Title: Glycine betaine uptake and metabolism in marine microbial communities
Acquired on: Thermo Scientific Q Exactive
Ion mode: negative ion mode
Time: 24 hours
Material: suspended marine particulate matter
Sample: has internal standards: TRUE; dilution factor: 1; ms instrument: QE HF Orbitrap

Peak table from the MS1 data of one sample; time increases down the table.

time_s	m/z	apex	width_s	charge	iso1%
889	152.046	3.8e5	10	-	-
889	100.039	1.6e5	52	-	-
889	72.992	1.5e5	13	-	-
890	105.045	8.8e5	5	-	-
890	123.055	7.2e5	8	-	-
890	65.997	6.8e5	10	-	-
890	110.035	6.4e5	5	-	-
890	111.055	5.7e5	7	-	-
890	97.040	5.4e5	8	-	-
890	138.066	5.3e5	4	-	-
890	108.019	5.1e5	6	-	-
890	125.034	4.0e5	4	-	-
890	161.046	3.4e5	17	-	-
890	137.035	3.3e5	12	-	-
890	173.046	3.3e5	11	-	-
890	146.071	3.1e5	17	-	-
890	111.019	3.0e5	15	-	-
890	60.979	2.6e5	17	-	-
890	178.061	1.7e5	6	-	-
890	76.969	1.7e5	41	-	-
891	81.045	8.8e5	6	-	-
891	99.019	6.0e5	7	-	-
891	138.030	2.2e5	7	-	-
891	107.037	1.8e5	5	-	-
891	100.003	1.4e5	10	-	-
891	207.088	1.1e5	6	-	-
891	129.091	8.7e4	5	-	-
892	239.105	1.3e5	6	-	-
892	218.104	1.2e5	9	-	-
892	206.952	1.1e5	8	-	-
892	157.011	1.1e5	10	-	-
893	95.024	8.8e5	8	-	-
893	171.067	8.6e5	9	-	-
893	90.009	8.6e5	5	-	-
893	121.040	4.5e5	11	-	-
893	187.062	4.0e5	13	-	-
893	116.024	3.4e5	14	-	-
893	173.082	3.4e5	12	-	-
893	96.056	3.1e5	10	-	-
893	134.071	2.7e5	9	-	-
893	113.034	2.7e5	9	-	-
893	201.078	2.7e5	14	-	-
893	150.030	2.7e5	9	-	-
893	139.050	2.4e5	10	-	-
893	110.043	2.2e5	8	-	-
893	228.089	2.1e5	9	-	-
893	191.057	2.1e5	10	-	-
893	185.083	2.0e5	10	-	-
893	120.019	2.0e5	10	-	-
893	165.077	2.0e5	13	-	-
893	230.104	1.8e5	6	-	-
893	191.093	1.7e5	10	-	-
893	151.050	1.7e5	10	-	-
893	127.050	1.6e5	8	-	-
893	158.071	1.4e5	9	-	-
893	214.080	1.4e5	61	-	-
893	98.035	1.3e5	9	-	-
894	159.067	9.4e5	10	-	-
894	133.051	8.1e5	5	-	-
894	118.040	7.8e5	10	-	-
894	175.062	7.5e5	12	-	-
894	186.078	7.1e5	10	-	-
894	107.024	6.5e5	10	-	-
894	124.050	6.0e5	4	-	-
894	172.062	5.9e5	6	-	-
894	162.066	5.9e5	9	-	-
894	189.077	5.2e5	13	-	-
894	149.046	5.0e5	13	-	-
894	147.067	5.0e5	12	-	-
894	177.077	4.9e5	5	-	-
894	93.008	4.9e5	10	-	-
894	144.056	4.9e5	10	-	-
894	198.078	4.1e5	14	-	-
894	160.051	4.1e5	6	-	-
894	133.040	3.8e5	6	-	-
894	119.024	3.8e5	9	-	-
894	216.089	3.7e5	12	-	-
894	146.035	3.5e5	11	-	-
894	190.073	3.4e5	6	-	-
894	184.062	3.1e5	14	-	-
894	164.046	2.9e5	9	-	-
894	174.067	2.8e5	8	-	-
894	161.082	2.7e5	11	-	-
894	183.067	2.5e5	13	-	-
894	213.089	2.4e5	14	-	-
894	118.941	9.9e4	7	-	-
894	128.034	9.8e4	4	-	-
897	214.933	1.5e5	14	-	-
897	138.019	1.1e5	13	-	-
899	105.935	1.2e5	28	-	-
899	272.924	1.2e5	15	-	-
900	61.006	1.2e5	13	-	-
902	80.010	1.4e5	8	-	-
902	112.998	1.4e5	20	-	-
903	61.027	3.1e5	16	-	-
903	60.978	2.3e5	18	-	-
903	304.920	9.9e4	10	-	-
904	60.974	1.7e5	5	-	-
905	92.049	1.5e5	24	-	-
905	135.944	1.1e5	4	-	-
908	63.999	1.8e5	9	-	-
908	205.159	1.6e5	46	-	-
909	60.968	3.1e5	7	-	-
909	171.138	1.4e5	13	-	-
910	82.040	9.1e5	4	-	-
910	131.035	9.0e5	5	-	-
910	159.067	8.7e5	5	-	-
910	134.035	8.5e5	5	-	-
910	95.024	8.3e5	6	-	-
910	81.045	7.9e5	6	-	-
910	105.045	7.8e5	8	-	-
910	120.056	7.5e5	8	-	-
910	124.050	7.5e5	5	-	-
910	108.019	7.1e5	7	-	-
910	121.051	6.7e5	8	-	-
910	110.035	6.6e5	5	-	-
910	107.024	6.6e5	12	-	-
910	175.062	6.5e5	4	-	-
910	138.066	6.3e5	15	-	-
910	171.067	6.3e5	15	-	-
910	150.066	6.0e5	8	-	-
910	162.066	6.0e5	5	-	-
910	99.019	5.9e5	4	-	-
910	111.055	5.8e5	8	-	-
910	133.051	5.7e5	5	-	-
910	161.046	4.7e5	11	-	-
910	121.040	4.5e5	27	-	-
910	97.040	4.5e5	12	-	-
910	93.008	4.4e5	6	-	-
910	125.035	4.3e5	8	-	-
910	111.019	4.0e5	8	-	-
910	137.035	3.8e5	5	-	-
910	160.051	3.2e5	12	-	-
910	140.045	2.8e5	4	-	-
910	113.034	2.7e5	5	-	-
910	119.024	2.7e5	12	-	-
910	173.082	2.7e5	24	-	-
910	173.046	2.6e5	24	-	-
910	60.957	2.5e5	9	-	-
910	146.035	2.4e5	11	-	-
910	166.061	2.2e5	8	-	-
910	191.093	2.2e5	13	-	-
910	72.008	2.1e5	112	-	-
910	190.073	2.1e5	28	-	-
910	108.055	2.0e5	11	-	-
910	201.078	2.0e5	9	-	-
910	184.062	1.9e5	25	-	-
910	123.019	1.9e5	15	-	-
910	138.030	1.8e5	8	-	-
910	114.935	1.7e5	40	-	-
910	101.034	1.6e5	9	-	-
910	98.966	1.6e5	11	-	-
910	85.028	1.4e5	6	-	-
910	119.060	1.2e5	13	-	-
910	236.915	1.0e5	9	-	-
910	174.078	9.6e4	10	-	-
911	225.089	1.3e5	8	-	-
911	256.911	1.2e5	10	-	-
911	61.017	5.6e5	28	-	-
911	210.078	1.8e5	9	-	-
912	60.870	7.8e5	19	-	-
912	60.979	3.9e5	24	-	-
912	61.004	3.0e5	38	-	-
913	88.987	1.2e5	6	-	-
913	162.959	1.2e5	8	-	-
914	61.036	3.6e5	18	-	-
914	174.066	1.6e5	10	-	-
914	135.944	1.4e5	36	-	-
914	112.998	1.4e5	11	-	-
916	162.078	1.4e5	15	-	-
917	131.035	7.0e5	4	-	-
917	157.051	5.8e5	7	-	-
917	90.009	5.4e5	11	-	-
917	118.040	4.8e5	7	-	-
917	177.077	3.9e5	19	-	-
917	147.067	3.9e5	13	-	-
918	82.029	8.8e5	4	-	-
918	198.078	3.0e5	16	-	-
918	280.906	2.3e5	28	-	-
918	96.008	1.4e5	6	-	-
919	114.935	1.8e5	8	-	-
919	213.073	1.7e5	43	-	-
919	123.901	1.4e5	14	-	-
920	237.124	1.0e5	9	-	-
921	61.027	2.7e5	8	-	-
921	60.973	1.9e5	10	-	-
921	61.010	1.8e5	15	-	-
921	101.023	1.8e5	48	-	-
922	66.008	7.0e5	10	-	-
922	95.024	5.0e5	4	-	-
922	189.077	4.7e5	11	-	-
922	144.056	3.3e5	18	-	-
922	202.073	3.0e5	31	-	-
922	80.010	1.5e5	31	-	-
922	138.019	1.4e5	24	-	-
922	89.013	1.3e5	10	-	-
923	129.091	1.6e5	34	-	-
923	214.933	1.3e5	40	-	-
924	162.959	1.4e5	15	-	-
924	158.993	1.3e5	8	-	-
